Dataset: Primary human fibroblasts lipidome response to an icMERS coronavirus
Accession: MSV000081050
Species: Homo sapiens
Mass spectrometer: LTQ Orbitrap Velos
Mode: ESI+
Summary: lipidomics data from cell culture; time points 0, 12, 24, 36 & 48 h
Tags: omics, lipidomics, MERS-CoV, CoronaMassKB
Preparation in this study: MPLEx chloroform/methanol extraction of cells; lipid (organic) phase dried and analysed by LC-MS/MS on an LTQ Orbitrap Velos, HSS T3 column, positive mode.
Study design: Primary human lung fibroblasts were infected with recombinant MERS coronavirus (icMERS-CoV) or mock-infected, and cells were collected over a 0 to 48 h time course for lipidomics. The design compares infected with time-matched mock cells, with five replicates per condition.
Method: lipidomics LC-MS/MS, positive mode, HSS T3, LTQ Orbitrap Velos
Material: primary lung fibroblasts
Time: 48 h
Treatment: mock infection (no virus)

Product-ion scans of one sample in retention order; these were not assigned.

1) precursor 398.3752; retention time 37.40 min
m/z,norm. int.
380.386,999
381.344,847
338.399,726
128.076,551
299.261,440
199.049,181
356.439,139
363.336,105
314.308,95
335.215,95
296.351,93
370.362,87
272.162,87
284.162,77
268.309,67
311.264,62
309.376,60
324.225,58

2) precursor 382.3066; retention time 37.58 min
m/z,norm. int.
322.375,999
340.211,530
307.056,479
323.346,409
270.269,387
297.938,369
329.332,279
347.282,246
282.711,214
305.329,179
260.265,155
280.336,146
237.099,124
124.070,114
125.991,112
178.191,109
253.205,108
116.091,107

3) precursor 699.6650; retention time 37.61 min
m/z,norm. int.
681.513,999
682.530,989
426.017,470
641.512,447
615.449,403
601.698,401
569.540,394
362.429,341
295.254,278
351.182,256
505.454,253
518.405,246
613.347,243
357.266,231
567.329,229
343.297,221
507.091,205
375.318,201

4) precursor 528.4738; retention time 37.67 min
m/z,norm. int.
511.505,999
510.521,614
493.476,527
471.544,396
443.373,329
381.013,235
465.525,230
454.543,199
468.418,186
470.556,175
497.882,175
473.345,174
483.544,174
441.464,160
402.273,154
427.434,146
387.400,144
444.367,142

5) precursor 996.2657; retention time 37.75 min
m/z,norm. int.
622.235,999
640.236,670
340.057,195
911.445,124
979.814,75
977.739,58
904.501,51
876.556,50
966.501,44
594.370,43
280.851,41
978.843,38
958.425,37
858.619,35
853.520,33
813.814,33
935.145,27
937.729,26

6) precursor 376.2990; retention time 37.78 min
m/z,norm. int.
105.034,999
340.809,938
104.881,900
107.897,895
149.934,808
220.135,783
359.152,687

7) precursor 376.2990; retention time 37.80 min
m/z,norm. int.
359.445,999
240.291,747
290.897,571
104.993,536
332.387,513
112.098,502
340.347,472
108.941,440
316.382,404
137.130,392
344.073,385
113.106,353
288.214,336
256.160,324
232.221,308
368.210,293
95.058,287
331.309,274

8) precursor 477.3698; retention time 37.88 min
m/z,norm. int.
459.513,999
460.301,306
419.385,184
445.296,129
102.126,126
468.990,117
421.367,105
347.286,100
435.439,97
137.073,96
417.379,95
393.363,83
403.388,63
449.437,61
432.419,55
458.520,52
411.269,49
291.227,47

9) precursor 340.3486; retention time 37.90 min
m/z,norm. int.
323.322,999
305.314,387
322.330,160
304.313,92
303.317,43
284.289,35
242.209,35
192.136,24
241.232,24
179.164,23
95.130,22
282.993,20

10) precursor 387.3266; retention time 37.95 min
m/z,norm. int.
201.072,999
369.393,266
370.435,152
172.999,63
310.339,63
327.284,61
219.167,54
215.108,42
121.104,33
243.176,32
295.156,30
225.108,27
329.350,25
201.990,25
177.199,23
352.357,21
247.295,21
342.251,21

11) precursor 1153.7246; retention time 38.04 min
m/z,norm. int.
846.666,999
1111.022,255
911.513,227
538.618,220
844.738,210
865.856,196
449.338,152
1060.215,134
1057.472,121
264.180,111
812.990,109
913.827,88
912.922,72
521.534,68
712.761,62
793.510,54
682.643,52
986.956,50

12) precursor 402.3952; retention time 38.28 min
m/z,norm. int.
114.980,999
385.386,549
283.272,377
97.097,195
85.062,189
339.349,153
124.989,148
127.115,131
357.421,123
342.074,114
356.707,101
311.280,97
288.317,97
113.050,96
366.656,89
386.469,87
347.385,86
163.169,83

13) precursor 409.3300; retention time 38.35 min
m/z,norm. int.
391.455,999
392.388,224
151.093,152
373.462,147
191.242,113
343.388,86
165.168,72
233.272,41
123.135,41
390.458,37
365.414,35
111.105,34
97.123,32
307.293,30
293.292,30
364.737,29
381.453,29
137.146,29

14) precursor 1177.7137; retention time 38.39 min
m/z,norm. int.
886.614,999
885.610,401
884.608,147
1133.718,140
724.563,57
723.557,35

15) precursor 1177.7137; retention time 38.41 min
m/z,norm. int.
886.737,999
885.766,460
884.735,139
1159.860,43
1133.931,38
887.820,34

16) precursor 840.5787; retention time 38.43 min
m/z,norm. int.
822.723,999
806.625,530
655.731,364
781.767,145
782.656,101
511.382,79
753.761,77
184.180,77
522.321,71
510.191,69
483.351,62
781.034,61
632.696,56
509.392,56
754.468,52
804.594,43
478.423,42
590.206,39

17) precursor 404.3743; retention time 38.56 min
m/z,norm. int.
387.382,999
151.083,539
386.257,335
330.194,258
342.410,151
320.073,133
395.880,121
306.297,105
133.033,100
249.169,92
363.250,85
329.095,82
293.086,82
115.051,70
349.400,63
345.162,62
368.340,60
199.219,52

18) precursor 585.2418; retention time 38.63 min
m/z,norm. int.
568.158,999
211.134,238
340.136,146
566.748,35

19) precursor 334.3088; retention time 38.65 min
m/z,norm. int.
316.185,999
289.265,637
278.330,450
317.340,438
163.152,382
274.261,294
202.230,277
79.087,246
132.092,133
139.098,132
111.023,131
193.863,125
247.009,111
234.255,100
165.105,99
109.044,87
177.180,87
250.017,85

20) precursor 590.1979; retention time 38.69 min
m/z,norm. int.
573.586,999
572.596,574
571.777,133
514.672,65
530.577,63
548.706,61
529.481,55
546.601,47
505.272,43
432.476,43
215.183,42
555.539,39
238.152,37
377.733,37
308.284,37
534.472,34
447.435,34
467.391,33

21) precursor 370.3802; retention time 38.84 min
m/z,norm. int.
353.322,999
259.135,613
283.131,304
326.309,242
241.172,157
147.038,126
268.262,124
128.914,101
355.171,84
354.208,70
301.081,57
327.205,51
311.167,42
149.035,34
149.999,29
223.210,26
335.337,26
329.839,24

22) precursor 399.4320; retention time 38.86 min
m/z,norm. int.
299.146,999
255.132,544
381.397,282
273.235,187
198.999,179
128.971,157
339.115,84
355.040,51
296.324,49
382.353,45
231.292,41
311.350,39
295.318,37
218.247,35
287.185,33
353.388,30
315.288,29
111.009,26

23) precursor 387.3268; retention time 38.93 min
m/z,norm. int.
201.100,999
369.315,140
173.067,133
331.180,125
202.131,64
219.257,56
370.266,46
243.305,46
159.110,40
351.411,32
313.269,30
203.190,27
317.388,25
328.210,23
255.193,20

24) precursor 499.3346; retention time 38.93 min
m/z,norm. int.
443.272,999
499.334,143
387.209,140

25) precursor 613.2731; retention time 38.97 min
m/z,norm. int.
595.596,999
596.474,873
594.628,805
357.034,758
553.277,424
578.345,419
358.320,358
555.206,352
264.295,351
356.099,345
351.172,317
528.094,296
483.366,296
311.232,287
414.127,234
254.164,230
283.335,227
267.140,193

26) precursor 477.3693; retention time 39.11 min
m/z,norm. int.
459.480,999
460.383,376
417.455,212
432.497,189
421.378,169
102.072,135
435.447,128
403.371,122
468.507,116
138.100,112
419.421,67
458.844,63
151.142,63
164.978,62
392.359,61
355.409,61
317.390,59
311.192,58

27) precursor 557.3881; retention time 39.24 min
m/z,norm. int.
540.510,999
539.498,894
549.061,418
499.490,309
497.451,290
538.647,230
383.420,148
472.754,137
339.302,104
546.422,104
477.302,87
427.109,74
484.082,68
469.415,65
395.173,59
399.394,58
264.190,58
455.052,57

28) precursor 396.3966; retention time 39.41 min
m/z,norm. int.
378.428,999
379.198,445
360.403,290
350.327,279
351.383,244
298.350,238
333.989,191
323.272,141
338.369,121
336.386,109
310.895,106
179.175,96
284.332,90
366.831,81
396.391,77
380.086,76
254.267,75
100.040,72

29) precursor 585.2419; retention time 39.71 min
m/z,norm. int.
568.339,999
567.546,445
340.048,152
529.601,140
527.620,130
311.290,116
566.419,116
551.647,97
272.075,73
500.489,71
279.205,69
343.164,69
463.713,68
525.657,64
299.762,63
549.522,55
314.217,54
329.289,53

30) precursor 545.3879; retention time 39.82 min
m/z,norm. int.
527.592,999
487.470,391
500.402,323
528.553,282
536.594,195
485.451,194
419.502,178
460.869,169
489.552,156
471.208,152
510.542,150
482.576,135
439.715,133
442.492,128
499.357,121
475.505,116
285.005,114
509.568,109

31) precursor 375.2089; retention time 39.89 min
m/z,norm. int.
319.147,999
375.209,907
263.084,347

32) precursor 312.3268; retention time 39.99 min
m/z,norm. int.
294.276,999
295.240,700
253.211,266
256.298,265
276.300,219
267.235,214
269.859,203
150.035,151
162.003,133
266.294,126
254.163,118
258.163,115
277.129,111
212.229,103
223.187,101
172.072,101
255.102,93
138.004,82

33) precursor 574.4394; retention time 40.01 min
m/z,norm. int.
518.449,999
557.552,985
339.322,788
312.330,626
314.237,517
487.546,475
556.592,423
539.309,417
313.387,411
340.376,354
337.300,265
538.390,264
486.890,261
369.147,228
462.403,220
161.179,211
555.881,204
149.056,190

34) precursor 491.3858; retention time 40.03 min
m/z,norm. int.
473.454,999
433.388,248
455.524,214
482.760,192
431.400,162
435.348,154
270.283,87
335.168,86
417.453,66
434.334,66
463.497,63
381.391,63
137.066,57
427.450,57
225.170,56
163.125,49
203.184,49
446.847,48

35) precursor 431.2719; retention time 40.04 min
m/z,norm. int.
375.209,999
319.147,148
98.984,128
431.271,115
149.024,61
208.954,39
311.294,35
210.951,21

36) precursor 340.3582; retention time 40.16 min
m/z,norm. int.
268.302,999
284.342,564
267.337,206
250.259,163
97.100,96
137.149,95
111.124,77
322.674,71
95.015,70
248.256,67
122.972,62
81.062,42
305.298,41
193.225,33
112.127,30
124.152,30
96.108,28
154.164,26

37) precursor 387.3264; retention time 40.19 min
m/z,norm. int.
201.093,999
369.344,155
219.123,114
173.113,82
243.234,62
370.344,44
202.123,43
295.269,35
217.185,34
303.160,34
203.024,31
261.222,26
229.209,24
205.181,24
327.308,22
313.121,21
355.425,20
233.184,20

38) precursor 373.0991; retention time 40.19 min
m/z,norm. int.
357.068,999
287.008,499
268.997,173
285.010,114
286.011,62
266.999,57
283.048,33
246.963,29
268.001,24
197.165,23

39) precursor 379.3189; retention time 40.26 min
m/z,norm. int.
361.322,999
362.278,265
193.143,148
295.215,129
343.364,125
323.385,105
253.130,99
319.246,95
249.293,95
211.158,87
333.382,86
263.316,83
239.297,78
113.039,75
109.099,71
125.084,62
321.376,62
291.310,58

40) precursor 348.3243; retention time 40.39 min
m/z,norm. int.
331.331,999
290.204,773
280.311,701
314.673,690
312.369,611
205.023,610
263.112,587
340.308,552
86.014,408
303.196,384
216.933,376
246.172,329
233.069,297
266.059,291
292.357,262
249.149,231
110.092,224
141.094,209

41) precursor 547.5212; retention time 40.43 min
m/z,norm. int.
210.136,999
530.554,651
227.145,271
529.527,46
512.569,33

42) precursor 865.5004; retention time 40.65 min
m/z,norm. int.
509.293,999
463.283,397
510.364,160
847.645,121
806.776,74
464.360,63
527.362,48
805.833,28
780.901,24
511.435,24
789.057,21
682.744,21

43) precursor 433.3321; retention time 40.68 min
m/z,norm. int.
275.080,999
141.022,949
293.133,886
127.009,885
289.135,659
85.063,581
307.134,567
99.040,226
148.919,109
166.940,68
321.074,63
415.366,55
83.010,52
323.012,37
261.212,22
416.424,21

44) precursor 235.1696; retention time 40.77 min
m/z,norm. int.
118.139,999
217.223,279
179.098,190
177.049,136
193.154,105
189.156,88
137.173,56
207.148,41
175.858,25
153.194,20

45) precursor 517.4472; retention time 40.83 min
m/z,norm. int.
405.369,999
363.365,161
502.448,110
445.415,35
251.147,35
499.445,34
461.445,34
406.320,24

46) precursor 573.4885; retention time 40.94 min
m/z,norm. int.
313.267,999
339.364,913
555.487,283
556.580,209
515.464,188
235.182,181
265.202,178
513.395,118
135.088,114
537.631,98
529.890,97
217.184,94
243.190,90
517.551,82
133.049,65
314.227,65
340.372,63
311.287,60

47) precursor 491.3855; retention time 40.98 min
m/z,norm. int.
473.515,999
455.477,178
431.464,175
417.455,157
435.304,131
483.297,126
474.384,120
123.003,94
433.418,90
447.226,90
379.306,85
485.453,84
265.192,75
233.194,72
449.355,65
392.265,65
403.398,60
375.377,59

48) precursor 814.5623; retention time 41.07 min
m/z,norm. int.
629.738,999
796.717,784
184.046,414
780.701,273
755.617,125
778.637,102
756.727,85
797.626,83
729.949,64
463.321,60
673.834,57
805.365,49
784.805,48
628.220,47
478.469,46
754.534,42
806.122,39
779.635,38

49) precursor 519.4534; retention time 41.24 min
m/z,norm. int.
407.409,999
406.429,649
501.461,447
503.420,148
459.417,142
504.598,135
511.264,132
365.409,125
502.610,121
405.319,91
477.256,78
357.315,74
463.314,72
434.471,69
377.386,52
334.391,52
483.676,47
347.318,47

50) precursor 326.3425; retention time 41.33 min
m/z,norm. int.
251.024,999
308.311,873
268.167,217
266.088,173
132.094,161
309.291,159
267.188,140
284.316,124
83.110,91
223.261,84
133.128,78
245.053,78
257.167,77
282.225,63
239.243,61
175.074,60
253.094,56
200.129,53

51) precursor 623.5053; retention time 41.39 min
m/z,norm. int.
605.598,999
313.320,946
500.598,395
339.342,380
606.681,271
614.891,227
563.507,169
565.619,167
533.600,164
286.283,157
523.454,155
615.657,154
267.260,151
337.346,147
567.586,146
311.320,144
478.052,123
525.433,122

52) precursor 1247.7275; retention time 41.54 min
m/z,norm. int.
882.733,999
1044.737,964
883.672,797
1045.775,472
1211.646,208
1183.598,200
730.464,174
1199.369,162
1204.545,137
1163.034,137
1229.993,131
953.672,95
713.228,72
1039.783,72
804.604,71
1161.315,68
1205.390,67
721.177,52

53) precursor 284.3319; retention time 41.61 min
m/z,norm. int.
267.227,999
266.179,882
239.149,553
89.056,279
225.256,270
241.147,246
211.129,241
210.163,237
242.091,228
135.171,185
168.169,161
226.143,158
252.024,141
240.296,132
200.001,123
131.123,120
137.167,118
178.078,113

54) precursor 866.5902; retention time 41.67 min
m/z,norm. int.
848.622,999
463.316,561
807.695,337
510.330,260
832.698,234
509.282,212
464.276,190
830.791,134
781.535,133
808.723,104
511.312,81
790.623,70
487.550,66
681.781,65
541.737,56
806.761,53
777.277,42
756.552,41

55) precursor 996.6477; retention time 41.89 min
m/z,norm. int.
978.746,999
834.674,356
492.740,344
853.657,306
842.560,271
937.617,268
856.714,267
975.509,227
510.596,223
955.058,220
979.856,210
911.365,197
550.418,190
784.032,163
933.481,154
875.695,137
938.686,135
816.758,123

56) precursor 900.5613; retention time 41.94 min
m/z,norm. int.
882.412,999
841.943,853
780.737,545
715.787,509
842.775,500
815.976,464
833.296,447
883.019,409
891.044,374
455.433,368
813.837,366
648.586,292
838.445,273
826.587,271
561.435,265
646.187,265
602.506,257
645.316,251

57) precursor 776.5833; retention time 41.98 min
m/z,norm. int.
184.028,999
758.642,328
591.689,222
652.799,63
689.552,62
759.783,44
512.507,36
718.563,21

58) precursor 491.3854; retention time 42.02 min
m/z,norm. int.
473.433,999
474.453,260
446.483,182
455.533,138
365.306,135
225.100,104
433.452,102
249.262,92
435.055,90
483.167,81
195.156,69
445.757,68
321.331,64
449.385,62
359.366,61
403.348,59
417.426,59
176.050,57

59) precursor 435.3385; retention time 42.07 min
m/z,norm. int.
417.482,999
291.244,929
276.217,885
290.228,688
127.082,617
277.215,523
142.057,507
141.068,503
377.429,479
128.117,348
289.275,316
275.228,287
86.052,213
322.984,210
399.429,201
295.217,169
143.187,145
308.319,119

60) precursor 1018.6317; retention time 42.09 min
m/z,norm. int.
856.657,999
857.638,405
527.193,54

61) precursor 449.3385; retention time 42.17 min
m/z,norm. int.
431.512,999
123.152,145
413.475,114
421.657,76
165.099,75
95.040,70
193.213,70
432.436,69
191.219,69
393.016,67
289.337,59
151.079,58
141.154,52
389.395,52
348.733,51
205.182,51
207.067,47
125.080,44

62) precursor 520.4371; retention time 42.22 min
m/z,norm. int.
503.336,999
502.520,517
484.579,112
461.666,101
485.468,73
434.388,57
464.451,53
457.143,50
463.333,48
435.442,42
281.994,42
406.350,42
403.440,41
447.331,39
443.228,38
333.779,37
492.426,33
300.363,33

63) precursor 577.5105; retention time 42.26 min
m/z,norm. int.
559.563,999
238.277,686
237.292,528
265.293,496
569.184,424
560.586,401
519.680,251
341.212,227
135.076,202
121.089,199
219.277,187
163.161,180
247.229,168
267.273,152
220.148,143
165.133,116
150.197,106
547.135,102

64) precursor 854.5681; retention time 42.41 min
m/z,norm. int.
836.733,999
595.642,969
549.605,794
287.047,652
767.661,531
288.119,426
795.121,335
795.818,330
669.559,280
573.619,269
818.717,214
765.681,198
613.649,197
837.895,193
764.636,191
678.564,171
570.432,158
808.910,149

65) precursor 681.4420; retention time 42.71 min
m/z,norm. int.
625.484,999
663.762,994
558.646,984
623.612,976
673.190,742
237.099,409
621.629,406
475.439,353
664.666,343
363.229,340
649.591,324
634.347,304
541.161,299
406.207,277
663.030,274
618.718,264
536.512,238
171.171,226

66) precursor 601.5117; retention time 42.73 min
m/z,norm. int.
314.327,999
315.293,593
313.277,473
583.698,195
584.572,154
203.198,73
204.197,65
368.399,51
270.332,45
271.285,44
269.295,41
311.265,36
471.659,32
346.328,31
593.367,26
545.538,23
345.358,22
240.225,22

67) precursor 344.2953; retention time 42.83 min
m/z,norm. int.
327.144,999
254.285,394
326.397,229
315.007,226
284.043,198
262.117,154
248.257,151
309.164,149
283.336,144
241.223,141
258.260,119
328.046,97
330.281,93
222.252,87
87.082,87
228.065,70
187.164,68
277.289,58

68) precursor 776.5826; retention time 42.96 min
m/z,norm. int.
183.978,999
591.650,248
758.663,202
652.705,48
759.625,43
689.504,39
504.473,35
768.130,25
523.505,21

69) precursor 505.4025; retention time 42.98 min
m/z,norm. int.
487.460,999
496.681,190
470.312,116
497.417,114
445.369,110
459.452,102
488.404,102
431.464,79
460.423,78
475.725,78
298.334,65
449.455,63
407.502,61
350.900,57
317.786,54
435.314,47
446.233,46
211.197,46

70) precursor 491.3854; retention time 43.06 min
m/z,norm. int.
473.403,999
431.485,314
446.435,194
483.077,157
474.483,132
323.221,63
455.468,61
417.510,58
379.271,56
317.270,46
401.459,39
463.696,37
403.242,37
365.384,36
331.287,35
251.131,32
393.460,31
269.167,31

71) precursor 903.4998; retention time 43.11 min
m/z,norm. int.
286.978,999
647.418,103
639.738,55
885.625,36
485.326,31

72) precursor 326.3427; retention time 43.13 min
m/z,norm. int.
250.995,999
309.376,341
267.194,275
317.046,132
318.262,123
284.294,121
282.232,110
298.307,107
243.892,91
266.084,91
210.234,80
175.003,71
281.281,64
199.862,62
261.200,62
268.113,55
167.096,54
209.145,53

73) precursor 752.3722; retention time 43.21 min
m/z,norm. int.
665.460,999
183.980,514
693.614,485
734.603,356
654.645,321
227.184,320
735.526,305
569.496,265
392.310,244
694.630,216
717.443,200
628.706,191
567.676,168
692.906,155
623.478,151
674.943,150
731.249,136
570.720,119

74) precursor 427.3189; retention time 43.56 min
m/z,norm. int.
427.320,999
111.044,106
217.122,101
129.055,58
409.354,54
101.060,42
390.435,40
185.120,39
102.894,38
257.126,38
149.897,37
418.441,35
93.122,34
172.127,33
189.091,33
131.862,31
